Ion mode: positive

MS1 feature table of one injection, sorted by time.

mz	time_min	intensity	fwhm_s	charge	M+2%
114.974	3.29	9.1e0	4	-	-
157.999	3.32	1.6e1	3	-	-
112.019	3.32	1.1e1	17	-	-
170.066	3.33	6.7e0	3	-	-
111.021	3.34	2.8e1	27	-	-
115.965	3.34	1.6e1	11	-	-
145.926	3.35	9.1e0	5	-	-
112.954	3.37	7.1e0	3	-	-
156.962	3.37	7.1e0	3	-	-
159.967	3.41	1.1e1	3	-	-
102.014	3.42	8.7e0	4	-	-
112.960	3.42	1.0e1	3	-	-
117.966	3.42	6.1e0	3	-	-
100.511	3.45	1.2e1	4	-	-
114.968	3.46	7.9e0	3	-	-
155.001	3.47	2.1e1	6	-	-
195.911	3.47	6.1e0	5	-	-
130.969	3.48	5.7e1	105	-	-
111.984	3.48	1.2e1	6	-	-
102.014	3.48	9.1e0	9	-	-
186.956	3.49	3.3e1	5	-	-
145.931	3.49	1.4e1	5	-	-
128.953	3.50	4.6e1	28	-	-
100.507	3.50	8.1e0	4	-	-
110.019	3.53	1.0e1	8	-	-
102.093	3.53	1.8e1	9	-	-
208.948	3.53	7.1e0	2	-	-
186.960	3.54	3.2e1	15	-	-
127.076	3.55	2.7e1	3	-	-
332.041	3.55	1.4e1	2	-	-
159.962	3.57	7.1e0	3	-	-
436.181	3.58	2.2e1	6	-	-
229.995	3.59	2.4e1	5	-	-
581.162	3.60	4.8e1	3	-	-
115.965	3.60	1.7e1	2	-	-
112.013	3.62	1.3e1	6	-	-
130.163	3.62	1.2e1	4	-	-
114.971	3.63	1.5e1	5	-	-
177.056	3.64	4.2e1	4	-	-
145.932	3.64	1.2e1	4	-	-
